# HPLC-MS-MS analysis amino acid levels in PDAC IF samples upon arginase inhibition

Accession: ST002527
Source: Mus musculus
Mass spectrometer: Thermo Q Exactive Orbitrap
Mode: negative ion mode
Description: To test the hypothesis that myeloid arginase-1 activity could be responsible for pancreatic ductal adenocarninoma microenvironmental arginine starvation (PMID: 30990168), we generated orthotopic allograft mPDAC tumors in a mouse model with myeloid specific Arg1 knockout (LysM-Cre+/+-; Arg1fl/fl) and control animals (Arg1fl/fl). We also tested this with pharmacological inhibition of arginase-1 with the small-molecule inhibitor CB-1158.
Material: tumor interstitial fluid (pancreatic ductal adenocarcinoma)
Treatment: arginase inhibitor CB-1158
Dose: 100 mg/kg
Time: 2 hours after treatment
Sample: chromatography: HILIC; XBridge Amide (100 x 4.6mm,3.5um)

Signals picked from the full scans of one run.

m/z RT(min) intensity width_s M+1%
265.1480 3.34 2.6e7 15 11
339.2004 3.34 1.1e7 15 18
445.3540 3.34 4.0e6 10 26
309.1744 3.34 3.3e6 17 16
353.2007 3.34 1.8e6 13 18
421.3095 3.34 1.5e6 11 19
473.3841 3.34 1.4e6 10 35
417.0915 3.34 1.0e6 14 29
417.3226 3.37 8.4e8 12 25
305.2159 3.37 6.9e7 11 17
297.1533 3.37 2.3e7 10 16
319.2316 3.37 2.0e7 11 17
403.3073 3.37 5.2e6 12 21
415.3074 3.37 4.9e6 12 27
104.3325 3.37 2.2e6 10 -
417.5594 3.37 1.2e6 8 26
205.1599 3.37 1.1e6 31 19
418.3493 3.37 9.4e5 12 -
400.3075 3.39 2.3e7 12 23
321.0445 3.39 1.2e6 11 20
393.2782 3.41 1.2e8 18 22
291.2001 3.41 1.2e8 11 15
434.2666 3.41 6.4e6 11 23
374.2458 3.41 3.7e6 11 25
79.9567 3.41 3.0e6 8 -
116.9286 3.41 2.7e6 21 -
410.2221 3.41 2.6e6 14 -
417.2849 3.41 2.0e6 12 25
283.1106 3.41 1.8e6 10 14
365.3436 3.41 1.1e6 8 -
277.1845 3.44 1.5e8 11 14
389.2914 3.44 1.4e8 12 22
188.9865 3.44 1.5e7 15 6
431.3020 3.44 7.3e6 11 25
372.2764 3.44 3.6e6 14 23
61.9882 3.44 1.7e6 23 -
359.2961 3.44 1.1e6 10 29
473.2183 3.48 2.2e7 14 27
331.2646 3.48 1.1e7 12 23
309.2802 3.48 3.4e6 12 20
311.2959 3.48 1.2e6 11 20
104.3325 3.48 1.1e6 7 -
327.2333 3.50 2.7e7 11 23
365.2470 3.50 1.2e7 16 20
305.2487 3.50 9.4e6 11 20
449.1739 3.50 6.3e6 12 22
307.2643 3.50 5.6e6 11 21
329.2488 3.50 4.7e6 11 25
407.2574 3.50 3.3e6 14 25
433.3176 3.50 2.7e6 11 30
409.2734 3.50 2.4e6 10 20
303.2332 3.53 1.5e8 11 22
283.2643 3.53 1.1e8 12 19
172.9916 3.53 3.4e7 12 7
467.3153 3.53 1.6e6 8 32
253.0176 3.53 1.2e6 10 -
491.3596 3.53 9.7e5 10 19
281.2487 3.55 1.6e8 12 19
421.1557 3.55 9.6e6 10 22
445.2003 3.55 3.7e6 10 23
301.2178 3.55 2.1e6 12 21
269.2486 3.55 1.9e6 11 16
153.0195 3.55 1.6e6 14 8
255.2331 3.57 2.8e8 13 17
279.2332 3.57 2.2e8 12 20
339.2100 3.57 2.1e6 12 18
445.1869 3.57 1.7e6 12 25
267.2332 3.57 1.4e6 12 20
277.2175 3.60 1.3e7 13 18
315.2544 3.60 2.4e6 13 21
267.1141 3.60 1.4e6 11 -
377.2106 3.60 1.0e6 14 31
253.2176 3.62 4.0e7 11 16
212.0025 3.64 4.4e6 7 8
89.0247 3.64 3.5e6 12 -
251.2019 3.64 3.0e6 10 18
241.2174 3.64 2.1e6 13 19
347.2596 3.64 2.0e6 11 21
227.2019 3.67 1.5e7 9 15
343.2284 3.67 5.3e6 9 22
134.8948 3.67 5.1e6 7 -
249.1863 3.67 4.6e6 9 17
271.2279 3.67 4.1e6 10 14
355.2050 3.67 4.0e6 7 19
353.2102 3.67 1.4e6 11 -
136.8918 3.67 1.4e6 13 -
379.2054 3.67 1.2e6 6 16
345.2439 3.67 1.2e6 10 28
225.1862 3.69 7.7e6 9 13
119.0350 3.69 3.9e6 25 -
321.2439 3.69 2.4e6 7 18
323.2592 3.69 9.7e5 9 26
319.2282 3.71 3.0e7 9 21
144.0456 3.71 8.7e6 7 8
223.1705 3.71 8.6e6 7 14
61.0180 3.71 2.7e6 13 -
128.0355 3.71 1.7e6 160 -
199.1706 3.74 4.6e6 9 12
65.0145 3.74 3.2e6 30 -
121.0296 3.74 2.9e6 11 7
297.2436 3.74 2.1e6 15 20
293.2124 3.74 1.8e6 12 18
299.2594 3.74 1.4e6 7 19
400.0033 3.74 1.1e6 6 13
295.2281 3.76 1.0e7 14 19
401.0414 3.76 2.0e6 11 12
305.1607 3.76 1.6e6 14 17
221.1549 3.76 9.3e5 9 15
269.2124 3.82 1.6e6 18 16
197.1549 3.84 1.8e6 19 12
119.0351 3.87 4.2e6 22 -
267.1967 3.87 2.9e6 9 15
112.9857 3.89 1.9e6 15 2
279.1970 3.92 1.1e7 10 17
65.0145 3.92 3.2e6 19 -
195.1393 3.92 2.9e6 10 12
241.1811 3.94 1.5e7 9 15
60.0171 3.94 4.6e6 33 -
243.1967 3.94 1.5e6 9 15
171.1393 3.94 1.0e6 10 10
89.0247 3.96 3.7e6 16 -
239.1655 3.99 2.3e7 8 15
193.1236 3.99 1.0e6 8 10
169.1236 4.01 2.1e6 7 8
134.8948 4.01 1.9e6 6 -
385.2002 4.03 4.3e7 7 18
215.1654 4.03 2.9e6 7 12
237.1498 4.03 1.9e6 8 13
157.1235 4.03 1.5e6 8 9
213.1498 4.06 6.4e6 7 11
351.2183 4.06 2.7e6 8 21
165.0922 4.06 2.2e6 7 9
239.0328 4.06 2.2e6 17 6
187.1342 4.06 2.0e6 7 9
214.9884 4.08 1.3e6 17 5
61.9883 4.15 1.7e6 6 -
89.0247 4.18 5.3e6 11 -
217.0032 4.18 5.1e6 20 6
155.0020 4.18 1.3e6 7 -
82.9545 4.18 1.0e6 11 -
126.9052 4.27 1.0e7 32 -
89.0247 4.27 5.5e6 9 -
116.0718 4.27 1.5e6 185 -
155.0019 4.27 1.3e6 14 -
65.0145 4.30 3.1e6 13 -
61.0180 4.30 2.3e6 7 -
119.0351 4.32 3.9e6 22 -
88.0407 4.32 1.3e6 59 -
112.0517 4.34 1.1e6 17 -
129.0559 4.42 7.2e6 39 6
61.9883 4.44 4.3e6 6 -
60.0171 4.49 3.4e6 13 -
134.8948 4.51 3.8e6 6 -
61.0180 4.51 2.3e6 4 -
155.0019 4.54 1.2e6 7 -
60.0172 4.56 3.4e6 9 -
134.8948 4.58 5.0e6 9 -
119.0351 4.58 3.9e6 29 -
254.9818 4.58 3.3e6 17 6
61.0180 4.63 2.4e6 32 -
89.0247 4.75 3.7e6 7 -
128.0355 4.85 1.6e6 22 -
61.9883 4.88 6.5e6 28 -
134.8948 4.90 8.9e6 15 -
134.8949 5.00 1.1e7 12 -
61.9883 5.00 9.2e6 6 -
236.0049 5.00 6.6e6 34 6
136.8919 5.00 3.8e6 26 -
155.0019 5.00 1.4e6 6 -
135.8949 5.00 1.3e6 25 4
112.0517 5.02 1.3e6 128 -
61.9883 5.05 1.1e7 10 -
65.0145 5.05 4.2e6 20 -
146.9661 5.05 2.6e6 51 -
162.9400 5.05 1.2e6 13 -
108.9020 5.09 1.1e6 7 -
208.9860 5.12 1.2e7 9 6
233.0304 5.12 8.9e6 13 8
129.0196 5.12 4.6e6 13 5
116.9287 5.12 2.7e6 9 -
155.0019 5.12 2.1e6 9 3
128.0355 5.12 1.6e6 62 -
132.9466 5.12 9.4e5 10 -
241.1810 5.14 2.0e6 6 12
416.0226 5.14 1.7e6 16 9
265.0750 5.14 1.6e6 7 7
239.1655 5.17 5.5e6 7 14
60.0171 5.17 3.8e6 46 -
248.0801 5.17 2.4e6 6 24
303.0724 5.17 1.9e6 7 11
129.0559 5.19 4.8e7 7 6
385.2002 5.19 3.0e7 7 18
213.1499 5.19 4.3e6 6 12
187.1342 5.19 4.2e6 7 10
165.0923 5.19 1.9e6 7 9
215.1654 5.19 1.5e6 6 14
188.9518 5.19 1.1e6 7 -
297.1347 5.19 1.0e6 7 18
357.1559 5.19 1.0e6 7 18
351.2182 5.22 6.3e6 6 20
229.0579 5.22 9.9e5 6 -
171.1029 5.26 2.0e6 13 9
133.9919 5.29 2.0e6 8 3
135.0123 5.31 1.4e7 8 4
261.1376 5.31 8.1e6 10 12
285.1821 5.31 7.6e6 11 14
119.0351 5.36 3.8e6 27 -
89.0248 5.41 3.0e6 10 -
115.0402 5.43 1.1e7 16 6
61.0180 5.43 2.4e6 12 -
289.0566 5.45 2.5e6 14 11
125.0358 5.50 6.8e6 13 5
374.2222 5.50 3.1e6 13 16
135.0453 5.53 7.9e6 15 8
65.0145 5.55 3.4e6 12 -
61.0180 5.55 2.3e6 17 -
61.0180 5.60 2.4e6 4 -
465.2864 5.60 1.1e6 15 27
159.1028 5.62 3.0e6 13 7
383.2444 5.70 1.3e6 14 24
487.3060 5.77 7.7e6 10 25
89.0248 5.79 3.3e6 7 -
80.9171 5.79 1.4e6 7 -
78.9191 5.86 4.3e6 6 -
277.0598 5.88 4.2e6 16 9
241.0831 5.88 2.1e6 13 10
301.1043 5.88 1.6e6 13 12
321.0095 5.91 3.8e6 9 10
89.0247 5.91 3.8e6 10 -
119.0350 5.91 3.7e6 33 -
65.0145 5.91 3.5e6 32 -
121.0296 5.91 2.7e6 14 7
61.0180 5.91 2.3e6 4 -
78.9191 5.93 1.1e7 6 -
111.0200 5.96 7.4e7 12 0
112.0233 5.96 3.4e6 12 1
80.9171 6.01 1.1e7 10 -
78.9192 6.01 1.1e7 10 -
252.9355 6.03 1.0e7 13 6
60.0171 6.03 3.3e6 10 -
270.9459 6.05 1.2e6 16 6
65.0146 6.10 3.3e6 7 -
467.3020 6.10 1.2e6 8 27
465.1666 6.12 2.5e7 7 18
134.8948 6.12 4.0e6 6 -
60.0171 6.12 3.8e6 8 1
306.9938 6.12 3.0e6 6 9
136.8918 6.12 1.3e6 6 -
369.2289 6.15 2.0e6 7 21
227.0675 6.15 1.7e6 8 8
287.0886 6.15 1.0e6 7 11
405.2057 6.15 9.7e5 7 22
263.0441 6.17 5.4e6 8 8
87.0090 6.22 2.0e6 4 -
291.0723 6.27 2.7e6 10 11
61.9883 6.27 1.9e6 13 -
117.0558 6.29 1.7e7 9 5
131.0715 6.29 3.8e6 7 6
85.0299 6.29 1.1e6 7 -
208.9860 6.34 3.6e7 26 6
87.0090 6.34 2.9e7 9 3
261.0252 6.34 1.4e7 10 10
178.0511 6.34 1.7e6 7 8
309.0829 6.34 1.2e6 9 14
142.9987 6.36 2.4e7 21 5
279.0359 6.36 1.1e7 9 9
99.0087 6.36 7.2e6 7 4
191.0199 6.36 2.9e6 23 6
278.0518 6.36 1.9e6 9 10
173.0093 6.38 2.2e7 16 6
89.0247 6.38 8.1e6 10 -
226.0126 6.38 7.3e6 23 6
60.0171 6.38 3.8e6 39 -
85.0299 6.38 2.0e6 14 4
119.0350 6.41 4.5e6 52 -
111.0088 6.41 4.0e6 17 6
61.0180 6.41 2.4e6 41 -
112.9881 6.41 2.4e6 14 4
347.0260 6.41 1.4e6 13 14
129.0195 6.43 8.2e6 19 5
190.0359 6.43 2.8e6 17 7
71.0139 6.43 1.9e6 10 -
60.0171 6.48 3.7e6 6 -
88.0407 6.50 1.3e6 85 -
89.0247 6.53 9.2e6 20 -
129.0558 6.53 1.5e6 16 6
217.0032 6.55 4.7e6 47 6
156.9910 6.58 1.2e7 64 4
71.0139 6.58 4.0e6 13 3
61.9883 6.60 1.0e6 13 -
243.0622 6.62 4.7e6 8 9
303.0836 6.62 9.6e5 8 11
135.0314 6.65 2.3e7 9 5
141.0171 6.65 1.8e7 24 4
112.0517 6.65 2.0e6 10 4
166.0181 6.65 1.7e6 11 4
155.0019 6.65 1.5e6 19 -
226.9965 6.69 5.9e7 7 7
89.0247 6.69 1.2e7 20 -
134.8948 6.69 1.1e7 6 -
279.0391 6.69 7.0e6 10 9
136.8918 6.69 3.4e6 4 -
103.0401 6.69 3.3e6 9 4
135.8949 6.69 1.1e6 4 -
145.0143 6.72 1.0e6 7 3
92.9280 6.74 1.9e6 15 -
110.8991 6.74 1.7e6 16 -
130.8893 6.74 9.3e5 11 10
61.9883 6.79 1.6e6 15 -
70.9462 6.87 9.6e5 8 -
116.0354 6.90 9.9e5 10 -
128.0354 6.93 1.7e7 8 6
89.0247 6.93 1.3e7 8 -
133.0521 6.93 5.3e6 8 -
145.0508 7.00 4.5e6 14 5
117.0194 7.00 4.2e6 12 5
94.9906 7.00 9.8e5 7 2
128.0354 7.03 2.7e7 12 6
133.0521 7.03 8.4e6 12 -
157.0368 7.03 7.4e6 6 -
61.9883 7.03 3.5e6 18 -
158.0823 7.03 1.1e6 19 -
89.0247 7.05 1.1e8 5 -
267.0735 7.05 1.4e7 6 10
132.0126 7.05 1.1e7 6 3
303.0504 7.05 1.0e7 6 9
191.0199 7.05 5.5e6 7 5
129.0195 7.05 5.1e6 7 4
208.9859 7.05 4.1e6 9 7
300.0397 7.05 3.9e6 6 8
173.0093 7.05 3.8e6 6 6
208.9347 7.05 3.4e6 6 -
142.9987 7.05 3.0e6 7 4
298.9899 7.05 2.8e6 4 -
92.9280 7.05 2.7e6 9 -
147.0301 7.05 2.6e6 7 5
108.9020 7.05 2.5e6 29 -
119.0350 7.05 2.1e6 13 5
142.0511 7.05 1.8e6 18 6
94.9251 7.05 1.7e6 9 -
110.8990 7.05 1.7e6 12 -
99.0086 7.05 1.7e6 10 -
185.0224 7.05 1.5e6 6 -
75.0089 7.05 1.2e6 29 -
210.9317 7.05 1.2e6 6 -
173.0045 7.05 1.1e6 6 -
151.0262 7.08 1.5e8 6 6
226.9965 7.08 2.0e7 10 6
134.8947 7.08 5.4e6 9 -
141.0170 7.08 3.0e6 7 -
203.0827 7.08 2.8e6 7 9
187.0028 7.08 2.6e6 7 8
152.0233 7.08 2.0e6 6 -
226.0124 7.08 1.5e6 9 8
156.9909 7.08 1.4e6 9 -
60.0171 7.08 1.3e6 10 -
283.2643 7.08 1.1e6 9 -
255.2331 7.08 1.1e6 9 16
61.0180 7.08 1.0e6 9 -
65.0145 7.08 9.9e5 10 -
174.0990 7.10 1.6e7 9 -
164.0718 7.10 8.5e6 9 7
201.0577 7.10 1.8e6 10 9
136.8917 7.10 1.5e6 10 -
173.0956 7.10 1.1e6 9 -
103.0400 7.13 4.0e7 13 4
89.0265 7.13 2.0e7 8 -
218.1034 7.13 1.6e7 8 10
137.1045 7.13 1.2e7 6 -
89.0281 7.13 9.6e6 11 -
254.0801 7.13 5.5e6 7 10
89.0289 7.13 3.8e6 10 -
89.0477 7.13 3.8e6 4 6
89.0539 7.13 2.7e6 14 -
171.0275 7.13 1.7e6 13 -
187.0420 7.15 8.2e7 16 6
90.0278 7.15 5.5e7 6 1
186.0457 7.15 2.0e7 16 4
221.0123 7.15 1.5e7 14 4
125.0011 7.15 1.4e7 10 4
201.0386 7.15 3.6e6 10 -
87.0091 7.15 2.6e6 26 -
146.9831 7.15 2.6e6 11 -
162.9570 7.15 2.2e6 11 -
197.8080 7.15 1.3e6 8 -
195.8109 7.15 1.1e6 7 -
148.9801 7.15 9.3e5 13 -
89.0246 7.17 1.6e9 13 3
179.0562 7.17 9.5e6 10 8
217.0119 7.17 3.7e6 10 7
130.0510 7.17 3.2e6 10 6
89.4170 7.17 1.4e6 6 -
88.6348 7.17 1.4e6 10 -
71.0139 7.19 1.2e6 13 -
89.0015 7.22 4.1e6 8 -
89.0338 7.22 3.2e6 10 -
89.0159 7.22 1.6e6 14 -
89.0168 7.22 1.5e6 7 -
89.0307 7.22 1.5e6 10 -
89.1995 7.22 1.5e6 13 -
